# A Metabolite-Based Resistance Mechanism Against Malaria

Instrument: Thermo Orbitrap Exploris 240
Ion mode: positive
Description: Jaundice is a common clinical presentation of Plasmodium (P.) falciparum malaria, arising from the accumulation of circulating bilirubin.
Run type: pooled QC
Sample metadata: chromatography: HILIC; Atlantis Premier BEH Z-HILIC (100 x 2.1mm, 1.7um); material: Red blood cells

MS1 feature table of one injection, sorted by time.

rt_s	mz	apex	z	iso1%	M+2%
80	352.232	8.5e4	-	-	-
80	146.980	8.2e4	-	-	-
81	708.510	4.0e5	1	52	-
81	432.280	1.5e5	1	25	-
81	253.263	1.3e5	1	18	-
81	476.306	1.0e5	-	-	-
81	354.248	7.4e4	-	-	-
82	344.227	3.4e5	1	17	15
82	287.080	1.9e5	-	-	-
82	144.982	1.8e5	-	-	-
82	198.076	1.5e5	-	-	-
82	228.268	1.1e5	-	-	-
83	424.341	3.6e5	1	30	-
83	212.091	2.9e5	1	8	-
83	283.175	2.8e5	1	14	-
83	388.253	2.3e5	-	-	-
83	414.357	2.1e5	-	-	-
83	393.165	2.0e5	1	21	-
83	328.232	1.6e5	1	16	-
83	347.159	1.4e5	-	-	-
83	360.362	1.0e5	-	-	-
83	74.097	7.3e4	-	-	-
83	520.332	7.1e4	-	-	-
84	372.310	3.8e5	-	-	-
84	60.044	3.6e5	-	-	-
84	170.117	3.2e5	-	-	-
84	167.154	3.1e5	1	11	-
84	261.130	2.7e5	-	-	-
84	391.149	2.3e5	1	16	-
84	277.104	2.3e5	-	-	-
84	398.326	2.2e5	-	-	-
84	386.326	2.2e5	-	-	-
84	188.128	2.1e5	-	-	-
84	654.131	2.0e5	1	33	-
84	315.133	1.7e5	-	-	-
84	296.206	1.2e5	-	-	-
84	318.300	1.2e5	-	-	-
84	210.110	9.7e4	-	-	-
84	333.144	9.5e4	-	-	-
84	214.253	8.7e4	-	-	-
84	412.341	7.3e4	-	-	-
85	131.162	3.7e5	-	-	-
85	274.274	2.6e5	-	-	-
85	186.221	2.5e5	-	-	-
85	619.162	1.2e5	1	35	-
85	182.190	1.0e5	-	-	-
85	328.213	9.8e4	-	-	-
86	212.149	3.7e5	-	-	-
87	123.055	3.8e5	-	-	-
87	217.104	3.6e5	-	-	-
87	284.187	3.3e5	-	-	-
87	233.078	3.3e5	-	-	-
87	133.086	1.2e5	-	-	-
87	177.112	8.8e4	-	-	-
87	283.190	8.8e4	-	-	-
88	697.210	1.8e5	1	32	33
88	653.140	1.3e5	1	47	-
88	452.394	1.3e5	-	-	-
88	77.132	1.5e5	-	-	-
88	570.456	9.7e4	-	-	-
88	364.342	9.7e4	-	-	-
88	784.087	7.8e4	1	44	-
89	819.291	1.9e5	-	-	-
89	288.217	1.2e5	-	-	-
89	780.135	8.5e4	-	-	-
89	144.065	7.3e4	-	-	-
89	807.163	7.1e4	1	64	-
90	80.020	4.3e5	-	-	-
90	186.221	4.2e5	-	-	-
90	661.233	3.2e5	1	38	-
90	90.055	1.7e5	-	-	-
90	68.243	1.6e5	-	-	-
90	617.204	1.5e5	-	-	-
90	68.687	1.4e5	-	-	-
90	803.296	1.2e5	-	-	-
90	705.243	9.5e4	-	-	-
90	614.482	9.4e4	-	-	-
90	341.243	8.8e4	-	-	-
90	682.168	8.4e4	-	-	-
90	556.441	7.9e4	-	-	-
91	60.044	5.4e5	-	-	-
91	76.039	3.5e5	-	-	-
91	669.178	3.4e5	1	41	31
91	286.201	2.3e5	-	-	-
91	698.090	2.0e5	-	-	-
91	482.404	1.6e5	-	-	-
91	154.045	1.4e5	-	-	-
91	661.174	1.3e5	1	55	-
91	660.212	1.2e5	1	40	-
91	496.420	1.2e5	-	-	-
91	408.368	1.1e5	-	-	-
91	655.207	8.8e4	-	-	-
91	735.269	7.4e4	-	-	-
91	420.331	7.3e4	-	-	-
92	175.086	5.3e5	-	-	-
92	738.223	3.9e5	-	-	-
92	697.188	3.1e5	1	39	-
92	139.123	3.1e5	-	-	-
92	379.149	3.0e5	-	-	-
92	363.118	2.6e5	-	-	-
92	331.128	2.5e5	-	-	-
92	159.031	2.4e5	-	-	-
92	316.211	2.3e5	-	-	-
92	200.091	2.1e5	-	-	-
92	89.059	1.7e5	-	-	-
92	77.244	1.7e5	-	-	-
92	198.076	1.3e5	-	-	-
92	512.415	1.2e5	1	36	-
92	815.259	1.2e5	-	-	-
92	114.055	9.0e4	-	-	-
92	490.284	7.9e4	-	-	-
92	326.377	7.7e4	-	-	-
92	698.141	7.1e4	-	-	-
93	529.398	5.6e5	1	46	-
93	260.185	4.7e5	-	-	-
93	466.328	4.3e5	-	-	-
93	202.180	3.3e5	-	-	-
93	510.354	3.1e5	-	-	-
93	480.344	2.8e5	-	-	-
93	482.360	2.7e5	1	29	-
93	452.313	2.5e5	-	-	-
93	523.357	2.5e5	-	-	-
93	120.047	2.3e5	-	-	-
93	482.323	2.2e5	-	-	-
93	68.464	1.8e5	-	-	-
93	520.339	1.8e5	-	-	-
93	468.344	1.6e5	-	-	-
93	62.018	1.5e5	-	-	-
93	675.212	1.3e5	1	45	-
93	502.292	9.8e4	-	-	-
93	166.086	8.7e4	-	-	-
93	508.374	8.5e4	-	-	-
93	222.148	7.0e4	-	-	-
93	195.091	6.9e4	-	-	-
94	172.133	2.7e5	-	-	-
94	225.133	2.1e5	-	-	-
94	720.234	1.4e5	1	56	-
94	128.143	1.1e5	-	-	-
94	94.032	8.6e4	-	-	-
95	178.122	4.0e5	-	-	-
95	184.169	1.9e5	-	-	-
95	706.218	1.4e5	1	60	-
95	68.575	1.0e5	-	-	-
96	674.134	1.2e5	-	-	-
97	652.148	1.8e5	-	-	-
97	319.122	1.1e5	-	-	-
97	146.117	8.8e4	-	-	-
98	184.985	2.6e5	-	-	-
98	146.154	2.3e5	-	-	-
98	194.117	2.2e5	-	-	-
99	293.149	2.0e5	-	-	-
100	102.127	4.1e5	1	7	-
100	121.039	1.1e5	-	-	-
100	334.222	9.6e4	-	-	-
100	217.154	8.9e4	-	-	-
100	651.144	4.4e5	-	-	-
100	690.108	1.2e5	-	-	-
100	402.233	8.7e4	-	-	-
100	188.164	8.6e4	-	-	-
100	223.107	7.1e4	-	-	-
101	299.080	6.4e5	1	12	4
101	163.042	3.2e5	-	-	-
101	835.285	2.1e5	1	44	-
101	337.036	8.9e4	-	-	-
102	321.062	1.6e5	-	-	-
102	617.152	7.3e4	-	-	-
102	343.118	7.3e4	-	-	-
104	80.024	5.8e5	-	-	-
104	122.096	1.0e5	-	-	-
105	184.985	2.4e5	-	-	-
105	194.117	1.7e5	-	-	-
105	168.060	6.9e4	-	-	-
106	79.023	1.5e5	-	-	-
106	88.112	8.8e4	-	-	-
107	358.207	1.1e5	-	-	-
108	168.061	8.6e4	-	-	-
109	783.233	6.2e5	1	53	13
109	118.122	1.1e5	-	-	-
109	168.070	1.0e5	-	-	-
109	190.047	8.6e4	-	-	-
110	200.091	6.9e4	-	-	-
111	184.096	1.2e5	-	-	-
112	293.149	1.9e5	1	15	-
113	212.072	1.8e5	-	-	-
114	159.047	8.8e4	-	-	-
116	314.180	1.6e5	-	-	-
117	123.055	2.1e5	-	-	-
117	104.107	7.8e4	-	-	-
118	258.170	3.8e5	1	18	-
118	697.210	7.9e4	-	-	-
119	266.138	1.4e5	-	-	-
119	178.069	6.8e4	-	-	-
121	194.117	2.0e5	-	-	-
122	160.108	1.2e5	-	-	-
125	244.154	1.9e5	1	14	-
125	353.047	1.2e5	-	-	-
125	267.145	8.9e4	-	-	-
126	171.149	3.0e5	-	-	-
126	97.076	2.2e5	-	-	-
127	692.184	1.2e5	1	36	-
128	298.185	9.9e4	-	-	-
129	275.110	8.6e4	-	-	-
130	130.086	1.2e5	-	-	-
130	616.208	1.2e5	-	-	-
130	270.154	6.9e4	-	-	-
131	100.112	1.2e5	-	-	-
131	253.128	7.4e4	-	-	-
133	152.070	2.8e5	1	8	-
134	347.123	2.1e5	1	18	-
134	198.160	1.4e5	-	-	-
135	171.149	2.9e5	-	-	-
136	152.070	2.6e5	1	9	-
136	120.065	8.8e4	-	-	-
137	130.159	2.5e5	-	-	-
138	136.062	6.2e5	1	6	-
138	616.208	1.2e5	-	-	-
139	281.105	1.3e5	1	15	30
139	377.145	1.2e5	1	28	-
140	194.117	2.2e5	-	-	-
140	170.084	7.1e4	-	-	-
141	393.338	7.4e4	1	24	-
145	192.159	1.1e5	-	-	-
146	111.091	2.8e5	-	-	-
146	194.117	2.0e5	-	-	-
148	208.133	1.1e5	-	-	-
149	181.083	2.6e5	-	-	-
149	200.085	2.1e5	-	-	-
149	99.091	8.7e4	-	-	-
150	182.103	5.5e5	-	-	-
150	268.104	1.4e5	-	-	-
150	190.089	8.3e4	-	-	-
151	61.048	1.7e5	-	-	-
151	728.189	1.2e5	1	49	-
152	134.117	4.9e5	-	-	-
152	111.091	2.7e5	-	-	-
152	176.999	2.4e5	-	-	-
152	118.086	2.3e5	-	-	-
152	680.479	1.5e5	-	-	-
152	254.159	1.1e5	-	-	-
152	663.452	7.2e4	1	60	-
153	754.220	1.2e5	-	-	-
153	231.084	9.3e4	-	-	-
153	265.118	7.8e4	-	-	-
153	295.165	7.3e4	-	-	-
154	83.060	3.3e5	-	-	-
154	182.086	6.9e4	-	-	-
155	137.049	6.2e5	-	-	-
155	137.042	3.9e5	-	-	-
155	195.099	1.9e5	-	-	-
156	137.042	3.9e5	-	-	-
156	209.102	2.3e5	-	-	-
156	258.953	2.2e5	-	-	-
156	307.122	1.3e5	-	-	-
157	274.081	8.9e4	-	-	-
158	83.060	2.9e5	-	-	-
158	160.025	6.9e4	-	-	-
159	296.069	1.5e5	-	-	-
159	375.009	7.6e4	-	-	-
160	158.154	1.6e5	-	-	-
160	274.926	1.2e5	-	-	-
160	118.061	7.5e4	-	-	-
161	251.139	2.0e5	1	17	-
161	137.043	3.8e5	1	6	-
162	276.101	3.5e5	1	19	6
162	171.149	2.8e5	-	-	-
162	311.040	8.6e4	-	-	-
164	337.132	2.3e5	-	-	-
164	135.121	1.6e5	-	-	-
164	234.150	1.2e5	1	16	-
164	232.135	8.4e4	-	-	-
165	94.065	3.5e5	1	8	-
165	137.049	2.4e5	-	-	-
165	226.100	2.2e5	-	-	-
166	124.039	1.1e5	-	-	-
168	61.048	1.6e5	-	-	-
168	338.178	8.1e4	-	-	-
169	335.142	1.4e5	1	15	-
170	335.166	3.1e5	1	15	25
170	184.985	2.3e5	-	-	-
170	308.131	2.2e5	1	10	-
170	436.195	1.2e5	1	15	-
170	435.199	1.1e5	-	-	-
170	329.061	7.4e4	-	-	-
170	334.146	6.9e4	-	-	-
171	307.135	1.1e5	-	-	-
173	651.144	6.1e5	1	40	33
174	76.039	2.6e5	-	-	-
174	163.123	1.4e5	1	18	-
175	200.085	2.6e5	-	-	-
175	68.576	1.2e5	-	-	-
178	228.195	2.8e5	-	-	-
178	167.092	1.4e5	-	-	-
179	172.133	2.9e5	-	-	-
179	76.039	2.4e5	-	-	-
180	201.138	9.6e4	-	-	-
180	247.133	8.8e4	-	-	-
182	247.135	2.3e5	-	-	-
182	269.126	1.9e5	1	21	-
182	684.163	1.3e5	-	-	-
183	137.046	3.9e5	-	-	-
184	248.141	2.0e5	-	-	-
184	245.128	1.6e5	-	-	-
184	285.099	1.4e5	1	17	-
185	76.039	2.5e5	-	-	-
185	862.312	1.8e5	1	54	15
185	194.117	1.6e5	-	-	-
185	218.130	1.2e5	-	-	-
185	285.120	7.1e4	-	-	-
185	493.280	7.0e4	1	34	-
186	276.180	2.0e5	1	19	-
186	248.141	1.9e5	1	13	-
186	305.197	1.5e5	1	18	-
186	184.144	1.0e5	-	-	-
190	61.048	1.8e5	-	-	-
191	706.218	7.5e4	-	-	-
192	111.091	2.7e5	-	-	-
192	219.136	9.1e4	-	-	-
192	240.102	8.1e4	-	-	-
193	83.060	2.9e5	-	-	-
193	194.117	1.7e5	-	-	-
194	172.133	2.5e5	-	-	-
195	76.039	2.4e5	-	-	-
195	218.145	2.0e5	-	-	-
197	218.132	1.9e5	-	-	-
198	194.117	1.8e5	-	-	-
198	218.133	1.5e5	-	-	-
198	708.510	1.0e5	-	-	-
199	60.081	2.7e5	-	-	-
199	172.133	2.4e5	-	-	-
204	375.321	1.3e5	-	-	-
206	190.107	5.9e5	1	9	-
206	148.114	2.3e5	-	-	-
212	84.081	1.6e5	-	-	-
213	148.114	6.3e5	-	-	-
213	104.103	2.3e5	-	-	-
213	276.101	7.2e4	-	-	-
215	231.170	1.1e5	-	-	-
217	284.206	1.7e5	-	-	-
220	147.117	1.7e5	-	-	-
223	105.104	4.0e5	1	7	-
223	104.111	1.9e5	-	-	-
223	207.206	7.8e4	-	-	-
223	148.114	6.1e5	1	7	-
224	104.091	9.4e4	-	-	-
224	104.079	8.8e4	-	-	-
224	104.097	8.4e4	-	-	-
227	104.110	2.4e5	-	-	-
227	130.097	9.7e4	-	-	-
228	104.093	9.1e4	-	-	-
229	194.117	1.3e5	-	-	-
233	214.143	1.1e5	1	18	-
235	130.159	2.4e5	-	-	-
236	194.117	1.7e5	-	-	-
237	160.129	1.1e5	-	-	-
240	118.086	2.5e5	-	-	-
240	101.059	2.5e5	-	-	-
240	160.137	1.2e5	-	-	-
241	84.081	1.4e5	-	-	-
242	206.121	8.7e4	-	-	-
243	130.159	2.5e5	-	-	-
244	186.148	5.2e5	1	11	-
244	160.136	1.3e5	-	-	-
245	162.137	9.7e4	-	-	-
247	160.129	1.3e5	-	-	-
249	259.123	8.8e4	-	-	-
250	269.088	3.7e5	-	-	-
250	393.338	1.3e5	-	-	-
250	307.043	1.2e5	-	-	-
251	137.046	4.0e5	-	-	-
251	374.301	3.1e5	1	21	-
251	313.125	8.0e4	-	-	-
251	127.072	7.0e4	-	-	-
252	151.144	2.7e5	1	6	-
252	375.321	2.7e5	1	20	7
252	170.117	1.6e5	-	-	-
252	291.070	1.4e5	-	-	-
252	146.980	7.4e4	-	-	-
253	651.144	2.0e5	1	37	28
253	112.050	8.0e4	-	-	-
253	388.316	7.0e4	-	-	-
254	118.086	2.9e5	-	-	-
254	201.975	1.4e5	-	-	-
255	273.138	1.6e5	-	-	-
256	90.091	2.7e5	-	-	-
257	287.154	9.2e4	-	-	-
257	160.129	8.7e4	-	-	-
265	365.127	9.6e4	-	-	-
268	195.122	4.6e5	-	-	-
268	111.091	2.9e5	-	-	-
270	102.127	1.6e5	-	-	-
274	79.021	5.5e5	-	-	-
275	260.123	7.2e4	-	-	-
277	194.117	1.9e5	-	-	-
277	707.490	8.0e4	1	42	-
277	173.109	7.6e4	-	-	-
278	171.149	3.1e5	-	-	-
279	166.080	7.9e4	-	-	-
282	174.038	1.9e5	-	-	-
283	246.090	4.9e5	-	-	-
283	139.119	2.9e5	-	-	-
